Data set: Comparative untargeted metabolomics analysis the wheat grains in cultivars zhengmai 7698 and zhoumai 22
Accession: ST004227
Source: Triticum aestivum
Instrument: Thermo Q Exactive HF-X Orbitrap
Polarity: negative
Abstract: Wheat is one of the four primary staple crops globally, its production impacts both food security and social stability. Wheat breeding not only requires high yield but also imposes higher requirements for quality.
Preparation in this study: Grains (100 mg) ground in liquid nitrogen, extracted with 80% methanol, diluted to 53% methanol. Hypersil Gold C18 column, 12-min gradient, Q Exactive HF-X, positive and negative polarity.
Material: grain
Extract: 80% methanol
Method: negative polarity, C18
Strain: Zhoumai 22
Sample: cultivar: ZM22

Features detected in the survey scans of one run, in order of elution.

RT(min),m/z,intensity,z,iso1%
1.15,358.9444,2.2e6,1,38
1.15,535.8686,2.2e6,-,-
1.15,341.9473,2.1e6,-,-
1.15,342.9431,2.1e6,-,-
1.15,378.9073,2.1e6,1,41
1.15,461.8667,2.1e6,1,47
1.15,418.8913,2.0e6,1,31
1.15,426.9319,2.0e6,1,40
1.15,534.8697,2.0e6,-,-
1.15,536.8676,2.0e6,-,-
1.15,149.9359,1.9e6,-,-
1.15,507.8734,1.8e6,-,-
1.15,587.9068,1.8e6,-,-
1.15,389.8864,1.7e6,1,41
1.15,542.9123,1.5e6,1,45
1.15,537.8668,1.5e6,1,50
1.16,322.9413,8.0e6,1,30
1.16,132.9801,5.8e6,-,-
1.16,131.9834,5.1e6,1,12
1.16,297.8781,3.8e6,-,-
1.16,304.9082,3.0e6,1,28
1.16,192.9282,2.7e6,-,-
1.16,279.9119,2.0e6,1,30
1.16,437.8651,1.8e6,1,31
1.16,299.8752,1.8e6,-,-
1.16,303.9120,1.6e6,-,-
1.16,289.9490,1.5e6,-,-
1.16,323.8847,1.4e6,-,-
1.16,390.9161,1.4e6,-,-
1.16,248.9571,1.3e6,-,-
1.17,470.9033,3.1e6,1,43
1.17,278.9074,1.4e6,-,-
1.18,178.9771,7.4e6,-,-
1.18,356.9212,6.3e6,-,-
1.18,259.0786,6.2e6,1,17
1.18,424.9079,5.2e6,-,-
1.18,206.9722,5.1e6,-,-
1.18,373.0589,3.9e6,-,-
1.18,486.8788,1.9e6,-,-
1.18,158.9420,1.9e6,-,-
1.18,358.9178,1.8e6,-,-
1.18,538.8890,1.7e6,-,-
1.19,310.9274,6.9e6,-,-
1.19,508.8711,2.9e6,-,-
1.19,258.9174,2.5e6,-,-
1.19,525.8443,2.2e6,-,-
1.19,638.8249,1.8e6,-,-
1.19,399.0464,1.5e6,-,-
1.19,222.0367,1.5e6,-,-
1.19,510.8683,1.3e6,-,-
1.20,394.8887,9.4e6,1,17
1.20,494.8245,8.4e6,-,-
1.20,496.8223,3.6e6,-,-
1.20,646.7736,3.4e6,-,-
1.20,562.8118,3.1e6,-,-
1.20,445.8109,3.0e6,-,-
1.20,426.8401,2.9e6,-,-
1.20,478.8502,2.6e6,-,-
1.20,342.8787,2.2e6,-,-
1.20,361.8496,2.1e6,-,-
1.20,414.8581,1.7e6,-,-
1.20,510.8016,1.4e6,-,-
1.21,578.7860,8.0e6,1,22
1.21,662.7478,7.6e6,1,22
1.21,746.7094,5.5e6,1,27
1.21,830.6708,4.1e6,-,-
1.21,832.6693,3.5e6,-,-
1.21,914.6328,2.9e6,-,-
1.21,916.6310,2.5e6,-,-
1.21,145.0972,2.4e6,-,-
1.21,730.7355,2.4e6,-,-
1.21,814.6970,2.0e6,-,-
1.21,432.8570,1.5e6,-,-
1.21,348.8961,1.4e6,-,-
1.21,850.6526,1.3e6,-,-
1.21,868.6390,8.5e6,1,23
1.21,952.6002,5.1e6,1,33
1.21,888.6100,4.6e6,-,-
1.21,552.7633,3.9e6,-,-
1.21,1036.5616,3.3e6,-,-
1.21,196.9464,2.9e6,-,-
1.21,1038.5602,2.8e6,-,-
1.21,1056.5320,2.6e6,-,-
1.21,919.6048,2.3e6,-,-
1.21,1122.5211,2.2e6,-,-
1.21,600.7804,1.9e6,-,-
1.21,768.7043,1.9e6,-,-
1.21,516.8185,1.9e6,-,-
1.21,684.7421,1.9e6,-,-
1.21,1120.5233,1.8e6,-,-
1.21,1206.4812,1.8e6,-,-
1.21,282.9063,1.6e6,-,-
1.21,852.6652,1.6e6,-,-
1.21,872.6395,1.6e6,-,-
1.21,788.6764,1.5e6,-,-
1.21,1204.4847,1.4e6,-,-
1.21,704.7134,1.3e6,-,-
1.22,968.5733,9.8e6,1,37
1.22,1052.5344,6.1e6,-,-
1.22,1054.5336,6.1e6,-,-
1.22,804.6486,5.6e6,-,-
1.22,720.6864,5.3e6,-,-
1.22,636.7249,4.8e6,-,-
1.22,1138.4945,4.2e6,-,-
1.22,972.5708,3.6e6,-,-
1.22,1136.4948,3.6e6,-,-
1.22,842.6319,2.9e6,-,-
1.22,468.8013,2.8e6,-,-
1.22,758.6708,2.3e6,-,-
1.22,384.8395,2.2e6,-,-
1.22,1140.4925,1.7e6,-,-
1.22,192.0175,1.7e6,-,-
1.23,706.6604,7.6e6,-,-
1.23,624.6972,6.9e6,-,-
1.23,708.6592,6.7e6,-,-
1.23,792.6214,6.2e6,-,-
1.23,790.6220,5.9e6,-,-
1.23,118.9294,4.5e6,-,-
1.23,424.9890,3.7e6,-,-
1.23,508.9501,3.5e6,-,-
1.23,592.9116,2.9e6,-,-
1.23,676.8733,2.8e6,-,-
1.23,760.8346,2.2e6,-,-
1.23,692.6860,1.8e6,-,-
1.23,238.0234,1.4e6,-,-
1.24,454.7768,9.7e6,-,-
1.24,288.8512,8.8e6,-,-
1.24,622.6993,8.2e6,-,-
1.24,540.7359,7.8e6,-,-
1.24,257.0659,7.6e6,-,-
1.24,456.7743,7.3e6,-,-
1.24,180.9304,4.3e6,-,-
1.24,555.0374,3.0e6,-,-
1.24,438.8028,2.4e6,-,-
1.24,690.6873,2.3e6,-,-
1.24,522.7642,2.1e6,-,-
1.24,606.7260,2.1e6,-,-
1.25,120.9267,8.5e6,-,-
1.25,461.0477,7.0e6,-,-
1.25,247.0369,6.6e6,-,-
1.25,463.0445,2.6e6,-,-
1.25,249.0343,2.5e6,-,-
1.25,156.0770,1.4e6,-,-
1.26,301.0559,3.5e6,-,-
1.26,356.8387,2.8e6,-,-
1.26,320.9704,1.7e6,-,-
1.26,506.7015,1.5e6,-,-
1.27,112.8948,9.4e6,-,-
1.27,394.6971,7.6e6,-,-
1.27,256.7671,7.5e6,-,-
1.27,336.6917,7.3e6,-,-
1.27,473.1627,7.2e6,1,14
1.27,260.7615,6.4e6,-,-
1.27,278.9114,6.3e6,-,-
1.27,354.8414,6.2e6,-,-
1.27,184.8310,5.7e6,-,-
1.27,352.8442,5.1e6,-,-
1.27,428.7740,4.8e6,-,-
1.27,468.6298,4.8e6,-,-
1.27,182.8337,4.7e6,-,-
1.27,408.6268,4.6e6,-,-
1.27,392.7003,4.5e6,-,-
1.27,396.6944,4.5e6,-,-
1.27,189.0043,3.8e6,-,-
1.27,322.7620,3.8e6,-,-
1.27,316.7230,3.7e6,3,34
1.27,470.6272,3.7e6,-,-
1.27,504.7042,3.7e6,-,-
1.27,502.7068,3.6e6,-,-
1.27,602.8785,3.5e6,-,-
1.27,426.7766,3.4e6,-,-
1.27,598.8840,3.4e6,-,-
1.27,430.7711,3.3e6,-,-
1.27,432.6534,3.0e6,-,-
1.27,490.7746,2.8e6,-,-
1.27,674.8139,2.7e6,-,-
1.27,318.7202,2.6e6,-,-
1.27,676.8116,2.3e6,-,-
1.27,209.0807,2.3e6,-,-
1.27,194.0665,2.2e6,-,-
1.27,434.6507,2.1e6,-,-
1.27,262.7589,2.1e6,-,-
1.27,186.8283,2.1e6,-,-
1.27,414.8443,2.1e6,-,-
1.27,393.7812,2.0e6,-,-
1.27,245.0337,1.8e6,-,-
1.27,416.8418,1.7e6,-,-
1.27,430.6557,1.6e6,-,-
1.27,358.7210,1.4e6,-,-
1.27,398.6920,1.4e6,-,-
1.27,191.0013,1.4e6,-,-
1.27,432.7691,1.3e6,-,-
1.28,526.9481,9.0e6,1,13
1.28,134.8936,8.6e6,-,-
1.28,320.7646,7.9e6,-,-
1.28,524.9510,7.7e6,-,-
1.28,167.0221,7.5e6,-,-
1.28,318.7674,6.8e6,-,-
1.28,205.9623,5.5e6,-,-
1.28,243.9185,5.1e6,-,-
